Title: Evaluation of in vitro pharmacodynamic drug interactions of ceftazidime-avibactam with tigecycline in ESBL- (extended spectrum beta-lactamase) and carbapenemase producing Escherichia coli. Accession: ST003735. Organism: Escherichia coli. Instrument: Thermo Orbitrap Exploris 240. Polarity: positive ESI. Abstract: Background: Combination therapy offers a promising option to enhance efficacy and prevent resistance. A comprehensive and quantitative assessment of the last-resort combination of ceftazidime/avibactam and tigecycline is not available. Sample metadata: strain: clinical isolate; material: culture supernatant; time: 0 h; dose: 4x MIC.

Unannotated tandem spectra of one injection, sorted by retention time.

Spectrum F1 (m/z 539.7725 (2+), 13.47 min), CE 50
**Big peaks** 228.404 228.436
**Mid-size peaks** 134.859 170.333 187.109 281.577 428.800 539.775 572.432 814.911 953.416 967.295

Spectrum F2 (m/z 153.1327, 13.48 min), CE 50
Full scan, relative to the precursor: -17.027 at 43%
**Big peaks** 89.097
**Mid-size peaks** 136.107
**Small peaks** 66.945

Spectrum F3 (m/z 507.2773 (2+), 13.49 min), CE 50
**Big peaks** 143.117 228.428 507.279 826.424
**Mid-size peaks** 109.420 143.081 145.199 171.076 413.711 713.366

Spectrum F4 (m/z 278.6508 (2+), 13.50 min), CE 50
**Big peaks** 70.065 125.071 153.065 195.078 228.410 303.180
**Mid-size peaks** 60.056 84.081 97.146 112.087 116.071 158.093 175.121 249.128 283.149 301.530 354.190

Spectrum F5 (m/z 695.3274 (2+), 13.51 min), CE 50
**Big peaks** 228.411
**Mid-size peaks** 200.587 261.866 296.945 300.622 437.892 582.292 814.637 1378.458

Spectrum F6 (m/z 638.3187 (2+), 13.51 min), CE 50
**Big peaks** 228.406 228.438
**Small peaks** 284.673 321.093 563.116 988.241 1090.521

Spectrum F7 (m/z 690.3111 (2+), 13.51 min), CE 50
**Big peaks** 228.406 228.438
**Mid-size peaks** 171.076 187.108 257.565 448.199 786.280 934.415 1247.856

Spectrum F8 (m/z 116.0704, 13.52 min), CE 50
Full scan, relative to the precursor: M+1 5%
**Big peaks** 70.065
**Mid-size peaks** 116.071

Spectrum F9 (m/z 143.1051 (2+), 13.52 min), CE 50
**Big peaks** 50.295 70.065 112.087 147.451 228.401 228.433
**Mid-size peaks** 50.902

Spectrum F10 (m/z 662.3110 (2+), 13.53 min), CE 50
**Big peaks** 228.410
**Mid-size peaks** 165.104 187.106 228.441 533.771 645.473
**Small peaks** 152.893

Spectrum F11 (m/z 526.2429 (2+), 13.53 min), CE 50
**Big peaks** 228.417
**Mid-size peaks** 149.814 189.087 873.208

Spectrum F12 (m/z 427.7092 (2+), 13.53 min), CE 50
**Big peaks** 228.404 228.437
**Mid-size peaks** 483.195
**Small peaks** 133.243 230.598 291.900 845.687

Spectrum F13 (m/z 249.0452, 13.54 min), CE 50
**Big peaks** 72.081 77.010 77.027 84.081 124.018 126.034 155.991

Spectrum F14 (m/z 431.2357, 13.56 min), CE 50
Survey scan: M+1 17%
**Big peaks** 70.065 84.081 115.087
**Mid-size peaks** 55.919 63.076 163.849

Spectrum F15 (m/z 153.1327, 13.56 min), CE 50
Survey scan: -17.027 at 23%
**Big peaks** 89.097
**Mid-size peaks** 82.065 98.764 115.500

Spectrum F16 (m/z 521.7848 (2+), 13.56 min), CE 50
**Big peaks** 129.102 228.424
**Mid-size peaks** 120.406 243.123 368.254

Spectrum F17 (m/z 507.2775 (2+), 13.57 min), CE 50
**Big peaks** 228.410
**Mid-size peaks** 193.219

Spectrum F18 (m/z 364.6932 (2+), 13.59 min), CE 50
**Big peaks** 86.060 228.418
**Mid-size peaks** 94.816 134.045 143.083 163.779 215.840 341.586 368.772

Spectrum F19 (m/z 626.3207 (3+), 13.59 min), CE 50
**Big peaks** 228.402 228.432 364.728 1859.132

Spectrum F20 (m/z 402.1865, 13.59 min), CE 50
**Big peaks** 68.883 70.065 84.081 142.175 232.094

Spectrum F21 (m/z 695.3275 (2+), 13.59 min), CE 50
**Big peaks** 228.417
**Mid-size peaks** 149.818 212.318 228.363 228.478 683.343 695.328 861.372

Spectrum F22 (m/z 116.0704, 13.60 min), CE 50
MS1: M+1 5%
**Big peaks** 70.065
**Mid-size peaks** 116.070

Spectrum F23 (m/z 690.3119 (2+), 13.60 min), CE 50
**Big peaks** 171.076 187.108 228.407 286.103 357.176 454.228 639.367 798.335
**Mid-size peaks** 163.559

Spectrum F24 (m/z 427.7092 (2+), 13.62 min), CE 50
**Big peaks** 155.046 228.400 228.432
**Mid-size peaks** 115.087 129.103 135.804 139.465 147.154 193.245 301.183 311.145 344.418 386.185 411.211 440.223 483.197 611.254 612.258

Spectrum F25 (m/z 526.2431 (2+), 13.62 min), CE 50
**Big peaks** 110.072 189.086 228.402 228.434
**Mid-size peaks** 143.081 225.266 241.589 253.621 329.317

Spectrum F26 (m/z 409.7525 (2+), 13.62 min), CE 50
**Big peaks** 228.405 228.438
**Mid-size peaks** 129.103
**Small peaks** 139.474 139.792 140.071 187.991 230.147 661.495 770.260

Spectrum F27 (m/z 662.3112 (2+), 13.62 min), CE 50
**Big peaks** 228.407 228.437
**Mid-size peaks** 140.896 153.458 157.305 159.269 187.107 279.529 454.229 577.134

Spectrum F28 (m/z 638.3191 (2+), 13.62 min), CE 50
**Big peaks** 228.392 228.410 228.463
**Mid-size peaks** 864.785

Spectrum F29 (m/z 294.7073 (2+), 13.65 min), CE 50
**Big peaks** 72.081 84.081 86.096 129.102 228.417
**Mid-size peaks** 63.807 78.649 83.774 111.110 137.577 177.648

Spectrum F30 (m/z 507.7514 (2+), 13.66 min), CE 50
**Big peaks** 228.418
**Mid-size peaks** 116.148 163.310 603.284
**Small peaks** 186.762

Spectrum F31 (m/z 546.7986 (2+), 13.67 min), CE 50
**Big peaks** 228.426
**Mid-size peaks** 127.087 228.394
**Small peaks** 139.646 433.431 655.727

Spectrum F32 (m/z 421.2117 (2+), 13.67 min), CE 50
**Big peaks** 228.411
**Mid-size peaks** 828.594

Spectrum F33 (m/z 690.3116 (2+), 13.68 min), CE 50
**Big peaks** 228.424
**Small peaks** 187.109 197.410 310.769 353.934 541.453 739.929 887.648 976.769

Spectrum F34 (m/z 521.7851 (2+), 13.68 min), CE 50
**Big peaks** 129.103 228.418
**Mid-size peaks** 133.009 211.355 601.108 651.169

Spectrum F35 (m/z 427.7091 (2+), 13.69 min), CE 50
**Big peaks** 228.417
**Mid-size peaks** 119.395 155.045 225.565 230.761 483.196 493.872

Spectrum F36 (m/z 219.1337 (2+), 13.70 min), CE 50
**Big peaks** 60.044 72.081 74.060 86.097 228.414
**Mid-size peaks** 53.982 72.787 116.870 131.127 132.102 186.642 252.226

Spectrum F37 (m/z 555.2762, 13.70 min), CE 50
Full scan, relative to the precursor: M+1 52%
**Big peaks** 61.928 70.065 110.071 112.142 156.077 181.983 203.231 508.404

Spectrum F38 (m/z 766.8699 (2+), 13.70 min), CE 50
**Big peaks** 228.417 1090.518
**Mid-size peaks** 171.078 181.042 187.073 1091.525 1115.582

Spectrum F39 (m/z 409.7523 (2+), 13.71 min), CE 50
**Big peaks** 129.103 169.986 203.103 228.419 320.838
**Mid-size peaks** 122.761 139.999 156.748

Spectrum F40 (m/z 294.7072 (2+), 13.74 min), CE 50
**Big peaks** 72.081 84.081 86.096 129.102
**Mid-size peaks** 185.165 228.423
**Small peaks** 63.174 67.477 86.857 91.630 130.087 147.113 315.455 520.346

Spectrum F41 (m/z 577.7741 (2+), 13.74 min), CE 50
**Big peaks** 228.401 228.428 463.566 635.040
**Mid-size peaks** 149.420 167.496 214.408

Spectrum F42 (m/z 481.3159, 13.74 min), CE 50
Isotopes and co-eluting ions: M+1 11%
**Big peaks** 225.126 228.410
**Mid-size peaks** 58.065 74.903 119.539

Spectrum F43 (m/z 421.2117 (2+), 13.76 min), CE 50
**Big peaks** 228.426
**Mid-size peaks** 169.502 187.108 286.172 372.937 401.407 409.986 502.908

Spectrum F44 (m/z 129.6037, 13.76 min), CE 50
**Big peaks** 84.081
**Small peaks** 56.049 84.044

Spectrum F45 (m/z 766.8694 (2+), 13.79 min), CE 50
**Big peaks** 159.075 228.403 228.434 1090.518
**Mid-size peaks** 151.798 186.123 212.630 227.599 919.333

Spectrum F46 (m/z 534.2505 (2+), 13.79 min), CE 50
**Big peaks** 228.405 228.436 905.101

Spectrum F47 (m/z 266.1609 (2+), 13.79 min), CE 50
**Big peaks** 84.081 110.071 228.408
**Mid-size peaks** 61.853 70.065 249.134 288.202 290.147
**Small peaks** 454.117

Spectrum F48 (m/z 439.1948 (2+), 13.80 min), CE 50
**Big peaks** 124.039 228.408 673.324
**Mid-size peaks** 93.720 115.245 129.102 228.433 334.863

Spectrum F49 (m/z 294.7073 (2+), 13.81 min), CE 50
**Big peaks** 72.081 84.081 86.096 129.102
**Mid-size peaks** 228.418
**Small peaks** 74.060 84.045 115.196 130.086 147.113 168.099 185.165 230.151 275.205

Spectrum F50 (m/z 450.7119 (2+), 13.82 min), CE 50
**Big peaks** 187.107 228.425
**Mid-size peaks** 98.753 122.661 135.955 171.146 228.367 228.386 663.269

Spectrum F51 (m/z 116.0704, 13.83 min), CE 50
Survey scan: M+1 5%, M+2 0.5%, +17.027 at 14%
**Big peaks** 70.065
**Mid-size peaks** 116.071

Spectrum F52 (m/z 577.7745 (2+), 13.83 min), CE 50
**Big peaks** 228.417
**Mid-size peaks** 143.083 145.007 171.076 218.532 388.216 972.571

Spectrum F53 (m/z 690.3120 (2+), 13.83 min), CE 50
**Big peaks** 187.108 228.422
**Mid-size peaks** 286.999 287.041 454.227 617.245 798.341

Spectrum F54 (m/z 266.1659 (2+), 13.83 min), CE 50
**Big peaks** 84.081 110.071 228.412
**Mid-size peaks** 70.065
**Small peaks** 62.462 78.478 83.061 85.273 103.425 249.135 249.991 275.522 332.512 403.232 410.420 452.257

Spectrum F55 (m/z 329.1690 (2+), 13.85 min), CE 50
**Big peaks** 84.044 228.417
**Mid-size peaks** 70.065 70.728 76.073 77.101 80.149 84.081 85.729 94.009 129.102 152.859 417.261

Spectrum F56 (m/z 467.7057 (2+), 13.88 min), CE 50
**Big peaks** 124.039 228.397 228.429
**Mid-size peaks** 113.071 363.189 730.344
**Small peaks** 320.701 328.634 357.233

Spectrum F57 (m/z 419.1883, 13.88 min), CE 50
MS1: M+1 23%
**Big peaks** 70.065 84.081 96.048 112.087 270.226 348.924

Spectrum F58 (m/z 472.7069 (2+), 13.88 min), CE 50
**Big peaks** 228.419
**Mid-size peaks** 121.036 187.954 212.066 228.356 228.479

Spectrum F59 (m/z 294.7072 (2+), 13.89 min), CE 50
**Big peaks** 72.081 84.080 228.423
**Mid-size peaks** 86.096 129.102
**Small peaks** 136.075 193.249

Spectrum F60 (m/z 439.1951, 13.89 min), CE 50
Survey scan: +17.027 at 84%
**Big peaks** 84.081 107.939 114.660 117.650 163.423 183.843 228.401 228.431

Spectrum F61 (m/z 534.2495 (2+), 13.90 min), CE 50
**Big peaks** 228.410
**Mid-size peaks** 228.440 310.651 501.634 833.277
**Small peaks** 113.198 114.606 343.157

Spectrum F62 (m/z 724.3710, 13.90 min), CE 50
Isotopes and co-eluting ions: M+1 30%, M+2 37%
**Big peaks** 108.911 112.087 127.087 498.291 511.253 724.378
**Mid-size peaks** 153.173 157.154 169.109 339.142 473.579 707.340

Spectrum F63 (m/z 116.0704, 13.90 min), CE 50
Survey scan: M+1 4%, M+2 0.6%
**Big peaks** 70.065
**Mid-size peaks** 116.070

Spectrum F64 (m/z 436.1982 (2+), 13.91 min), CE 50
**Big peaks** 116.492 140.371 164.822 187.108 189.016 200.990 220.937 228.422
**Mid-size peaks** 102.867

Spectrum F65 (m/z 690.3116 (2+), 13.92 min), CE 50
**Big peaks** 143.081 187.108 228.426 357.179 448.198 454.229 756.331 798.343
**Mid-size peaks** 161.868 249.106 270.873 315.050 400.976 1356.703

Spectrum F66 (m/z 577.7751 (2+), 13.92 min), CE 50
**Big peaks** 228.403 228.435
**Mid-size peaks** 143.082 193.514 297.908 546.126 769.582

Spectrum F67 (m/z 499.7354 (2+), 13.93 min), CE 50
**Big peaks** 136.278 228.384 228.432 228.450 251.886 413.056 533.838 971.174

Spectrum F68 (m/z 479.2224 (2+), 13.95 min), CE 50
**Big peaks** 228.417
**Mid-size peaks** 111.253 116.610 265.301 299.298 598.248

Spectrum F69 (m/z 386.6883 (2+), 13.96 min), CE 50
**Big peaks** 228.417
**Mid-size peaks** 86.060
**Small peaks** 81.506 96.931 516.882

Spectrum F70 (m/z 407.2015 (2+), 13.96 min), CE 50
**Big peaks** 228.417
**Mid-size peaks** 86.060 86.780 102.654 124.731 396.582 503.524

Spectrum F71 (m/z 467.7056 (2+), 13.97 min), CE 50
**Big peaks** 124.039 228.417
**Mid-size peaks** 730.345

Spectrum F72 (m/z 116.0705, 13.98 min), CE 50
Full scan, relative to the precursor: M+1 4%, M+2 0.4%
**Big peaks** 70.065
**Mid-size peaks** 116.070

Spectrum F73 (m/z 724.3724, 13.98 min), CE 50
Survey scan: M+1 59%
**Big peaks** 112.087 169.108 724.375
**Mid-size peaks** 86.060 127.087 221.033 244.127 511.256 596.303 707.344

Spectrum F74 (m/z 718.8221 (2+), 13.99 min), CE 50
**Big peaks** 228.417
**Mid-size peaks** 203.395 241.442 253.667 451.869 508.697 932.702
